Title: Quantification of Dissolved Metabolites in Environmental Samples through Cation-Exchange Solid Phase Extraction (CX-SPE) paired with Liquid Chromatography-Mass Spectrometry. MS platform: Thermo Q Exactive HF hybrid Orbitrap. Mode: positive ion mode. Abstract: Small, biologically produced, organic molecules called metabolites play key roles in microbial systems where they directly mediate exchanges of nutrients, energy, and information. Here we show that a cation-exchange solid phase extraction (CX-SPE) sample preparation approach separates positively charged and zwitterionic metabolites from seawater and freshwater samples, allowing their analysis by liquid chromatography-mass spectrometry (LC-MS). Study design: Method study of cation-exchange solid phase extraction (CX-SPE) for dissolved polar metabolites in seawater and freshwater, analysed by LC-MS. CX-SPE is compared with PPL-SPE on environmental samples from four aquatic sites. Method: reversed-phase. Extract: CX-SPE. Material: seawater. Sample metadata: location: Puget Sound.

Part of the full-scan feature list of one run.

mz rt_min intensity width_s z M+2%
127.112 2.27 1.3e5 3 - -
110.522 2.27 1.2e5 1 - -
160.076 2.27 7.7e4 5 - -
114.967 2.27 6.8e4 156 - -
156.102 2.29 9.8e4 5 - -
152.071 2.29 9.4e4 6 - -
174.113 2.29 7.7e4 4 - -
214.905 2.30 8.3e4 2 - -
99.014 2.30 7.9e4 3 - -
245.186 2.31 3.2e5 4 1 -
110.522 2.31 1.2e5 3 - -
171.102 2.32 3.2e5 5 1 -
406.042 2.32 1.1e5 3 - -
174.055 2.34 4.1e5 4 1 -
99.014 2.35 7.6e4 2 - -
133.029 2.35 7.2e4 3 - -
110.522 2.36 1.2e5 8 - -
179.086 2.36 7.4e4 3 - -
177.552 2.36 6.6e4 7 - -
151.092 2.37 2.4e5 4 1 -
197.097 2.37 2.0e5 4 1 -
99.014 2.38 7.4e4 4 - -
127.021 2.38 9.6e4 4 - -
142.123 2.39 1.8e5 4 - -
160.133 2.39 1.2e5 3 - -
132.004 2.43 1.1e5 161 - -
166.050 2.43 1.1e5 7 - -
182.118 2.43 8.5e4 5 - -
265.155 2.43 1.0e5 4 - -
188.564 2.44 2.0e5 19 - -
115.076 2.44 1.4e5 7 - -
216.096 2.46 2.6e5 85 - -
217.107 2.47 9.4e4 4 - -
130.008 2.48 3.9e5 328 - -
184.133 2.48 2.9e5 4 1 -
214.905 2.48 8.0e4 4 - -
151.076 2.48 7.5e4 7 - -
208.133 2.49 9.5e4 6 - -
110.522 2.50 1.4e5 3 - -
102.533 2.50 6.8e4 18 - -
127.076 2.51 2.2e5 7 - -
187.144 2.52 1.8e5 4 - -
171.102 2.52 1.1e5 5 - -
170.118 2.52 9.1e4 4 - -
153.001 2.52 7.4e4 6 - -
182.154 2.52 6.9e4 5 - -
213.278 2.53 9.2e4 3 - -
214.906 2.53 9.1e4 3 - -
135.044 2.54 1.4e5 6 - -
110.522 2.54 1.2e5 2 - -
245.186 2.55 3.3e5 4 1 -
349.053 2.56 1.7e5 5 - -
99.014 2.56 9.4e4 11 - -
390.080 2.58 1.2e5 5 - -
190.072 2.58 1.1e5 4 - -
167.056 2.58 2.8e5 4 - -
367.064 2.58 8.4e4 4 - -
149.045 2.59 2.1e5 4 - -
225.087 2.59 2.0e5 3 - -
326.037 2.59 7.8e4 4 - -
213.924 2.59 9.6e4 3 - -
181.086 2.59 7.1e4 5 - -
110.522 2.60 1.4e5 13 - -
174.113 2.61 9.4e4 4 - -
174.055 2.61 7.3e4 4 - -
129.091 2.62 1.6e5 12 - -
123.117 2.63 1.7e5 5 - -
127.021 2.64 3.0e5 5 - -
145.134 2.64 1.6e5 5 - -
107.086 2.64 1.2e5 8 - -
121.102 2.64 7.0e4 11 - -
139.112 2.66 1.2e5 9 - -
97.515 2.67 9.0e4 133 - -
155.107 2.68 2.0e5 6 - -
172.133 2.69 2.3e5 6 1 -
180.102 2.69 1.7e5 4 - -
214.906 2.69 7.9e4 10 - -
214.254 2.70 7.3e4 7 - -
229.191 2.72 8.9e4 4 - -
99.014 2.72 7.8e4 2 - -
184.133 2.72 3.1e5 4 1 -
213.924 2.72 9.9e4 5 - -
249.124 2.72 6.7e4 4 - -
123.081 2.73 1.5e5 6 - -
169.086 2.74 4.6e5 5 1 -
99.014 2.74 8.9e4 3 - -
216.159 2.74 1.3e5 5 - -
188.128 2.74 1.2e5 4 - -
232.929 2.74 7.7e4 128 - -
109.065 2.75 3.8e5 4 - -
186.113 2.75 1.2e5 5 - -
214.143 2.75 1.1e5 4 - -
111.081 2.75 4.2e5 5 1 -
232.155 2.75 1.4e5 4 - -
130.123 2.76 8.3e4 8 - -
371.228 2.80 2.6e5 5 1 -
99.014 2.80 8.7e4 8 - -
416.286 2.80 2.8e5 5 1 -
409.184 2.80 7.6e4 4 - -
162.055 2.81 1.5e5 4 - -
175.050 2.81 1.0e5 7 - -
226.090 2.83 1.9e5 6 - -
110.522 2.83 1.3e5 5 - -
166.086 2.84 8.1e4 7 - -
184.133 2.86 3.2e5 5 1 -
153.091 2.86 2.2e5 14 - -
402.234 2.87 1.3e5 6 1 -
171.102 2.88 2.0e5 14 - -
193.084 2.88 9.8e4 5 - -
110.522 2.89 1.3e5 5 - -
111.044 2.89 1.2e5 6 - -
147.055 2.91 1.7e5 6 - -
183.989 2.92 7.1e4 73 - -
99.014 2.93 8.5e4 3 - -
121.557 2.93 2.4e5 2 - -
169.122 2.93 1.1e5 12 - -
129.111 2.93 9.1e4 6 - -
135.117 2.93 6.9e4 6 - -
142.572 2.94 1.5e5 4 - -
222.809 2.94 8.8e4 6 - -
236.222 2.94 8.6e4 5 - -
262.238 2.94 7.7e4 5 - -
176.014 2.94 2.3e5 287 - -
229.122 2.94 1.6e5 4 - -
136.039 2.94 1.2e5 4 - -
130.086 2.94 1.2e5 5 - -
101.097 2.95 4.1e5 5 - -
121.557 2.95 3.1e5 3 - -
201.089 2.95 2.8e5 4 - -
347.241 2.95 2.3e5 4 - -
119.054 2.95 2.1e5 4 - -
143.107 2.95 1.6e5 6 - -
145.017 2.95 1.3e5 4 - -
228.098 2.95 1.3e5 4 2 -
207.585 2.95 1.0e5 4 - -
213.278 2.95 9.4e4 6 - -
162.593 2.95 9.1e4 3 - -
163.676 2.95 8.4e4 2 - -
396.313 2.95 7.2e4 3 - -
182.107 2.95 4.7e5 3 2 -
145.122 2.95 3.0e5 5 - -
186.044 2.95 2.6e5 4 - -
263.058 2.95 1.8e5 4 - -
142.123 2.95 1.7e5 5 - -
233.097 2.95 1.3e5 4 - -
202.016 2.95 1.1e5 4 - -
288.112 2.95 1.0e5 4 - -
251.201 2.95 9.8e4 4 - -
204.055 2.95 9.6e4 4 - -
214.905 2.95 8.3e4 9 - -
110.049 2.95 8.0e4 4 - -
252.198 2.96 3.9e5 4 1 -
262.050 2.96 1.4e5 6 - -
131.064 2.96 1.3e5 4 - -
222.811 2.96 7.7e4 5 - -
231.108 2.96 7.4e4 5 - -
316.053 2.96 1.1e5 81 - -
214.906 2.96 9.2e4 5 - -
211.144 2.97 2.6e5 4 1 -
102.533 2.97 8.1e4 5 - -
100.025 2.97 1.2e5 173 - -
191.023 2.97 7.9e4 21 - -
197.097 3.00 1.1e5 2 - -
151.091 3.00 1.0e5 2 - -
154.050 3.00 7.0e4 8 - -
133.968 3.00 8.3e4 147 - -
110.522 3.01 1.4e5 2 - -
200.165 3.01 8.1e4 8 - -
216.096 3.01 2.8e5 95 - -
188.564 3.02 2.1e5 27 - -
91.028 3.02 1.3e5 180 - -
110.522 3.02 1.2e5 2 - -
298.042 3.03 8.1e4 132 - -
99.014 3.03 7.0e4 2 - -
151.092 3.03 2.3e5 4 - -
153.128 3.03 7.6e4 4 - -
174.149 3.03 6.9e4 4 - -
197.097 3.04 2.6e5 4 1 -
260.151 3.04 1.2e5 42 - -
130.967 3.04 1.1e5 58 - -
137.133 3.04 9.4e4 5 - -
147.990 3.04 6.8e4 176 - -
158.549 3.04 9.3e4 3 2 -
178.080 3.04 7.0e4 4 - -
252.217 3.05 1.8e5 10 1 -
129.055 3.06 1.1e5 4 - -
218.073 3.06 8.5e4 4 - -
125.060 3.06 4.2e5 5 1 -
229.141 3.06 1.9e5 9 1 -
101.060 3.07 1.1e5 7 - -
207.159 3.07 2.3e5 10 - -
110.522 3.07 1.3e5 4 - -
208.133 3.08 1.8e5 4 - -
147.055 3.08 9.0e4 5 - -
141.091 3.08 1.7e5 9 - -
95.086 3.09 4.2e5 5 1 -
177.056 3.09 1.9e5 45 - -
181.084 3.09 9.3e4 4 - -
99.014 3.09 8.3e4 7 - -
159.102 3.10 6.8e4 3 - -
169.050 3.10 7.4e4 5 - -
125.096 3.11 1.6e5 6 - -
143.107 3.12 2.3e5 5 - -
232.155 3.13 1.3e5 5 - -
192.066 3.13 7.4e4 5 - -
237.075 3.14 7.7e4 110 - -
134.060 3.16 2.9e5 4 - -
110.522 3.16 1.3e5 4 - -
113.097 3.16 8.5e4 5 - -
147.044 3.17 2.9e5 4 1 -
292.100 3.17 2.1e5 4 1 -
99.014 3.17 7.0e4 2 - -
179.037 3.19 1.7e5 328 - -
110.522 3.21 1.2e5 3 - -
136.076 3.21 3.0e5 4 1 -
120.056 3.21 1.6e5 4 - -
99.014 3.21 7.5e4 3 - -
129.128 3.22 1.3e5 4 - -
111.117 3.23 6.8e4 5 - -
99.014 3.24 8.1e4 3 - -
214.905 3.25 8.7e4 2 - -
213.278 3.26 9.1e4 2 - -
152.036 3.26 7.7e4 114 - -
139.095 3.27 6.6e4 9 - -
157.047 3.29 2.8e5 90 - -
202.086 3.30 9.9e4 5 - -
213.925 3.30 7.8e4 4 - -
99.014 3.30 6.8e4 4 - -
102.533 3.31 7.0e4 17 - -
136.103 3.32 1.0e5 4 - -
170.118 3.32 8.3e4 5 - -
138.055 3.35 3.3e5 5 - -
164.071 3.37 1.0e5 4 - -
102.533 3.37 8.8e4 5 - -
301.137 3.40 1.7e5 7 - -
213.278 3.41 8.4e4 14 - -
214.905 3.41 8.2e4 3 - -
188.564 3.41 2.4e5 16 - -
279.155 3.41 8.4e4 7 - -
322.051 3.42 9.5e4 3 - -
324.213 3.42 7.4e4 8 - -
227.128 3.42 7.0e4 4 - -
110.522 3.43 1.5e5 14 - -
214.906 3.44 7.6e4 4 - -
102.533 3.44 7.1e4 5 - -
227.070 3.45 9.2e4 5 - -
223.144 3.46 6.8e4 3 - -
92.523 3.47 8.9e4 74 - -
99.014 3.47 8.2e4 9 - -
188.564 3.49 2.4e5 6 - -
102.533 3.49 8.6e4 6 - -
135.117 3.50 2.5e5 4 - -
107.086 3.50 1.6e5 7 - -
99.014 3.50 9.8e4 10 - -
151.076 3.50 8.4e4 7 - -
93.070 3.50 7.0e4 6 - -
127.112 3.52 1.0e5 5 - -
163.039 3.52 2.6e5 5 - -
221.060 3.53 9.6e4 4 - -
286.097 3.53 8.9e4 4 - -
183.102 3.53 7.8e4 11 - -
135.044 3.53 3.0e5 5 - -
273.167 3.54 3.6e5 8 1 -
251.186 3.54 3.3e5 8 - -
125.096 3.54 3.0e5 5 1 -
152.570 3.54 9.9e4 3 - -
143.107 3.54 4.3e5 4 1 -
208.036 3.55 1.2e5 4 - -
296.244 3.55 8.6e4 8 - -
219.544 3.55 3.2e5 3 2 -
231.052 3.55 3.0e5 4 2 -
149.035 3.55 8.9e4 292 - -
222.813 3.55 7.5e4 8 - -
210.538 3.56 3.9e5 4 2 -
338.025 3.56 1.1e5 4 - -
168.066 3.56 7.3e4 5 - -
188.564 3.57 2.7e5 5 - -
157.086 3.57 1.1e5 5 - -
219.104 3.57 1.1e5 4 - -
254.070 3.57 9.4e4 4 - -
148.052 3.57 9.3e4 4 - -
175.097 3.57 9.1e4 4 - -
150.092 3.57 8.8e4 6 - -
243.044 3.57 1.8e5 4 1 -
168.565 3.57 9.4e4 7 - -
157.134 3.58 3.5e5 5 1 -
220.028 3.58 8.0e4 3 - -
214.905 3.58 7.7e4 3 - -
151.112 3.58 9.2e4 6 - -
99.532 3.59 2.6e5 195 - -
141.091 3.59 2.1e5 5 - -
202.144 3.60 7.0e4 5 - -
102.533 3.61 1.0e5 3 - -
188.564 3.62 2.3e5 2 2 -
460.312 3.62 1.8e5 5 - -
415.254 3.62 1.6e5 4 1 -
316.064 3.62 1.2e5 3 - -
136.076 3.63 2.0e5 4 - -
165.091 3.63 1.2e5 6 - -
437.236 3.65 4.5e5 5 1 -
102.533 3.65 9.5e4 2 - -
453.210 3.65 7.1e4 4 - -
255.944 3.65 1.8e5 206 - -
200.128 3.65 8.0e4 4 - -
192.102 3.65 7.6e4 5 - -
116.002 3.66 4.7e5 341 - -
185.117 3.66 8.0e4 5 - -
230.175 3.66 6.5e4 4 - -
188.564 3.67 2.6e5 3 - -
99.014 3.69 6.8e4 2 - -
204.139 3.69 1.9e5 4 1 -
446.260 3.69 1.3e5 4 1 -
195.088 3.70 1.9e5 7 - -
279.171 3.70 8.7e4 4 - -
138.092 3.71 3.5e5 6 1 -
111.044 3.71 1.2e5 5 - -
99.014 3.71 8.3e4 2 - -
155.070 3.72 1.5e5 4 - -
141.037 3.72 6.6e4 5 - -
169.057 3.72 6.6e4 3 - -
213.925 3.74 6.6e4 4 - -
164.071 3.75 1.3e5 4 - -
168.138 3.76 9.2e4 12 - -
199.131 3.78 7.3e4 6 - -
188.564 3.79 2.9e5 9 - -
99.014 3.79 7.6e4 7 - -
177.149 3.80 9.6e4 6 - -
121.065 3.81 4.3e5 5 1 -
167.087 3.82 6.9e4 4 - -
213.092 3.82 6.8e4 5 - -
316.064 3.82 2.4e5 3 1 -
236.113 3.86 3.1e5 3 - -
159.065 3.86 1.8e5 4 - -
102.533 3.86 1.3e5 6 - -
264.145 3.86 8.8e4 3 - -
241.069 3.86 8.8e4 3 - -
222.813 3.86 6.6e4 19 - -
231.052 3.86 8.1e4 4 - -
237.091 3.86 7.7e4 5 - -
236.186 3.87 3.8e5 4 1 -
172.556 3.87 8.1e4 4 - -
101.060 3.87 4.0e5 5 - -
322.051 3.87 2.8e5 3 1 -
162.055 3.87 1.6e5 3 - -
210.538 3.87 1.0e5 3 2 -
217.191 3.87 9.1e4 8 - -
213.110 3.88 4.3e5 4 - -
140.011 3.88 3.8e5 4 - -
172.133 3.88 2.7e5 8 1 -
208.155 3.88 1.8e5 4 - -
131.107 3.88 1.2e5 4 - -
174.995 3.88 7.8e4 97 - -
194.115 3.88 6.5e4 8 - -
172.957 3.88 3.0e5 374 - -
142.123 3.88 2.4e5 4 - -
210.110 3.88 1.2e5 4 - -
246.087 3.88 7.5e4 4 - -
188.128 3.89 4.0e5 3 1 -
233.186 3.89 1.9e5 3 - -
230.175 3.89 9.4e4 4 - -
167.107 3.89 2.2e5 6 1 -
141.037 3.89 1.2e5 5 - -
124.112 3.89 1.2e5 3 - -
202.144 3.90 7.2e4 5 - -
183.138 3.91 1.1e5 4 - -
323.077 3.93 7.8e4 4 - -
214.906 3.93 7.0e4 13 - -
102.533 3.94 1.4e5 4 - -
232.170 3.95 8.4e4 8 - -
208.061 3.96 7.6e4 3 - -
190.050 3.96 1.3e5 4 - -
314.085 3.97 1.6e5 3 - -
207.159 3.98 4.2e5 4 1 -
229.141 3.98 1.7e5 4 - -
102.533 3.98 1.5e5 4 - -
252.217 3.98 2.4e5 5 1 -
224.186 3.98 1.5e5 4 - -
188.564 3.99 3.1e5 12 - -
157.122 4.01 1.4e5 4 - -
226.180 4.01 9.2e4 5 - -
139.112 4.01 2.9e5 5 1 -
179.104 4.02 6.8e4 4 - -
230.118 4.02 8.5e4 6 - -
102.533 4.04 1.4e5 2 - -
188.564 4.04 2.7e5 1 - -
174.055 4.05 1.5e5 4 - -
161.060 4.05 1.2e5 4 - -
102.533 4.06 1.3e5 1 - -
222.149 4.06 8.8e4 4 - -
279.171 4.10 8.4e4 5 - -
235.154 4.10 1.2e5 6 - -
188.071 4.10 1.0e5 4 - -
197.117 4.11 6.8e4 5 - -
252.181 4.11 6.5e4 6 - -
194.118 4.12 1.9e5 32 - -
257.136 4.12 1.8e5 6 - -
280.212 4.12 1.3e5 6 - -
140.107 4.12 1.2e5 7 - -
200.165 4.13 1.0e5 5 - -
246.170 4.13 6.5e4 4 - -
